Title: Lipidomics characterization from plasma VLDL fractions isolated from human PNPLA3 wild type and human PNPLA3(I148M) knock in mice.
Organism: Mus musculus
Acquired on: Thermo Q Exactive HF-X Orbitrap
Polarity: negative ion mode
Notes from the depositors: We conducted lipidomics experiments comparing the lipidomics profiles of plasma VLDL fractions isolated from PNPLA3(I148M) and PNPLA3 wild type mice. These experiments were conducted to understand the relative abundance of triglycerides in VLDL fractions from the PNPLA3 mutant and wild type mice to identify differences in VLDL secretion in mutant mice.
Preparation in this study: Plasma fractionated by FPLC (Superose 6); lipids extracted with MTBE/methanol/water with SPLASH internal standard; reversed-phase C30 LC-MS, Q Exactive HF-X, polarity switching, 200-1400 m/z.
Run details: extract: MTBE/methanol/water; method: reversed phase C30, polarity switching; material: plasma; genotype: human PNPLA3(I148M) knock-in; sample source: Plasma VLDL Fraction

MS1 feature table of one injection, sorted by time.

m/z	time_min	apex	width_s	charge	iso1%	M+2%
327.093	25.40	7.8e4	5	-	-	-
300.132	25.40	7.7e4	6	-	-	-
336.942	25.40	7.7e4	7	-	-	-
408.935	25.40	5.9e4	7	-	-	-
288.937	25.42	1.8e5	7	-	-	-
260.917	25.42	1.6e5	9	-	-	-
429.173	25.42	1.4e5	8	-	-	-
245.089	25.42	8.8e4	12	-	-	-
375.098	25.42	8.5e4	5	-	-	-
272.959	25.43	1.3e5	7	-	-	-
493.820	25.43	6.3e4	5	-	-	-
202.929	25.43	5.5e4	8	-	-	-
229.937	25.45	1.7e5	12	-	-	-
403.093	25.45	1.5e5	5	-	-	-
247.983	25.45	1.1e5	16	-	-	-
303.887	25.45	1.0e5	11	-	-	-
228.906	25.45	8.1e4	6	-	-	-
288.140	25.45	6.2e4	18	-	-	-
259.936	25.46	1.7e5	8	-	-	-
301.889	25.46	1.1e5	9	-	-	-
216.880	25.48	1.3e5	4	-	-	-
250.161	25.49	4.9e4	17	-	-	-
249.006	25.51	1.8e5	11	-	-	-
250.981	25.51	1.5e5	35	-	-	-
400.108	25.52	5.6e4	17	-	-	-
310.931	25.60	1.5e5	40	-	-	-
301.164	25.62	5.9e4	15	-	-	-
219.878	25.69	1.2e5	7	-	-	-
226.918	25.71	5.7e4	21	-	-	-
273.034	25.72	2.0e5	5	-	-	-
203.060	25.72	1.2e5	30	-	-	-
260.916	25.72	9.1e4	6	-	-	-
233.126	25.75	1.2e5	26	-	-	-
570.848	25.78	5.4e4	26	-	-	-
544.849	25.78	5.0e4	33	-	-	-
440.890	25.80	1.0e5	34	-	-	-
502.860	25.80	7.2e4	25	-	-	-
372.902	25.81	1.4e5	33	-	-	-
216.880	25.83	2.1e5	4	-	-	-
273.034	25.83	2.0e5	4	-	-	-
221.879	25.83	1.8e5	7	-	-	-
239.903	25.83	1.7e5	4	-	-	-
224.880	25.83	1.6e5	5	-	-	-
218.878	25.83	1.5e5	4	-	-	-
322.887	25.83	1.1e5	4	-	-	-
275.880	25.83	1.0e5	4	-	-	-
434.872	25.83	9.9e4	15	-	-	-
248.897	25.84	1.5e5	8	-	-	-
242.177	25.93	5.3e4	25	-	-	-
508.877	25.96	5.8e4	25	-	-	-
303.914	25.99	2.0e5	5	-	-	-
215.868	25.99	1.7e5	5	-	-	-
209.927	25.99	8.2e4	5	-	-	-
352.855	25.99	8.2e4	6	-	-	-
249.043	26.02	2.2e5	27	-	-	-
319.890	26.08	8.1e4	10	-	-	-
248.945	26.13	8.7e4	37	-	-	-
248.905	26.19	2.1e5	6	-	-	-
284.943	26.21	4.9e4	18	-	-	-
303.914	26.22	2.2e5	4	-	-	-
469.782	26.22	1.9e5	5	-	-	-
390.871	26.22	1.9e5	4	-	-	-
299.919	26.22	1.8e5	6	-	-	-
348.860	26.22	1.4e5	6	-	-	-
209.927	26.22	1.0e5	4	-	-	-
229.937	26.22	9.6e4	4	-	-	-
247.983	26.22	6.6e4	4	-	-	-
253.145	26.30	5.2e4	5	-	-	-
249.050	26.31	2.0e5	9	-	-	-
200.919	26.33	1.8e5	59	-	-	-
202.918	26.42	1.6e5	54	-	-	-
272.899	26.42	6.9e4	110	-	-	-
249.003	26.45	6.3e4	5	-	-	-
225.897	26.57	1.3e5	6	-	-	-
215.868	26.57	8.6e4	7	-	-	-
348.859	26.57	6.7e4	7	-	-	-
303.914	26.57	5.2e4	15	-	-	-
258.878	26.61	5.7e4	9	-	-	-
334.898	26.62	5.5e4	28	-	-	-
249.002	26.67	7.3e4	11	-	-	-
224.978	26.68	6.8e4	31	-	-	-
248.949	26.70	5.1e4	8	-	-	-
249.049	26.82	2.0e5	14	-	-	-
249.042	26.85	1.8e5	8	-	-	-
224.980	26.88	6.4e4	8	-	-	-
248.941	26.91	9.1e4	9	-	-	-
249.007	27.04	6.8e4	6	-	-	-
249.002	27.13	7.1e4	6	-	-	-
316.949	27.20	5.2e4	69	-	-	-
224.979	27.25	8.1e4	16	-	-	-
249.006	27.28	9.3e4	12	-	-	-
215.868	27.35	1.8e5	8	-	-	-
249.050	27.37	1.7e5	6	-	-	-
249.041	27.46	1.3e5	9	-	-	-
326.866	27.51	5.4e4	59	-	-	-
248.850	27.52	1.5e5	11	-	-	-
246.853	27.52	1.2e5	11	-	-	-
250.981	27.52	1.1e5	6	-	-	-
250.847	27.52	9.2e4	8	-	-	-
273.034	27.52	7.1e4	6	-	-	-
324.869	27.54	7.1e4	13	-	-	-
248.730	27.54	6.0e4	13	-	-	-
257.940	27.55	1.8e5	5	-	-	-
248.941	27.55	1.6e5	7	-	-	-
249.002	27.55	1.6e5	10	-	-	-
209.927	27.55	1.3e5	5	-	-	-
237.931	27.55	1.3e5	6	-	-	-
229.938	27.55	1.3e5	6	-	-	-
260.916	27.55	7.6e4	14	-	-	-
259.936	27.55	6.3e4	6	-	-	-
269.917	27.55	5.4e4	49	-	-	-
388.875	27.55	5.3e4	9	-	-	-
212.895	27.55	5.2e4	64	-	-	-
272.899	27.64	6.7e4	27	-	-	-
224.978	27.72	8.1e4	4	-	-	-
258.917	27.73	4.9e4	18	-	-	-
249.050	27.78	1.9e5	11	-	-	-
224.979	27.87	9.4e4	4	-	-	-
239.903	27.91	5.9e4	77	-	-	-
212.965	27.91	5.7e4	67	-	-	-
225.897	27.94	1.9e5	4	-	-	-
215.868	27.94	1.3e5	5	-	-	-
348.858	27.94	1.1e5	8	-	-	-
232.932	27.94	6.0e4	11	-	-	-
229.998	27.97	6.3e4	29	-	-	-
394.891	27.97	5.9e4	39	-	-	-
248.730	27.97	5.3e4	8	-	-	-
265.072	27.99	5.1e4	79	-	-	-
316.948	28.02	5.2e4	21	-	-	-
328.904	28.03	5.5e4	6	-	-	-
326.904	28.03	5.4e4	20	-	-	-
248.997	28.09	1.4e5	43	-	-	-
248.896	28.11	1.1e5	5	-	-	-
328.904	28.15	5.1e4	24	-	-	-
229.038	28.17	5.3e4	10	-	-	-
396.892	28.25	5.2e4	15	-	-	-
258.917	28.38	5.9e4	44	-	-	-
229.038	28.41	5.4e4	16	-	-	-
356.889	28.41	5.1e4	13	-	-	-
235.919	28.44	6.4e4	76	-	-	-
348.859	28.45	1.7e5	4	-	-	-
215.868	28.45	1.3e5	4	-	-	-
236.930	28.45	1.3e5	23	-	-	-
246.853	28.45	8.3e4	17	-	-	-
209.927	28.45	5.9e4	6	-	-	-
269.917	28.45	5.3e4	20	-	-	-
248.828	28.45	5.0e4	19	-	-	-
326.904	28.45	4.9e4	15	-	-	-
303.914	28.47	1.2e5	6	-	-	-
232.932	28.47	8.1e4	5	-	-	-
235.933	28.47	6.5e4	15	-	-	-
248.906	28.50	1.9e5	6	-	-	-
394.891	28.51	5.2e4	5	-	-	-
248.954	28.56	1.8e5	13	-	-	-
226.966	28.69	5.7e4	6	-	-	-
242.177	28.74	5.6e4	12	-	-	-
248.954	28.78	1.8e5	4	-	-	-
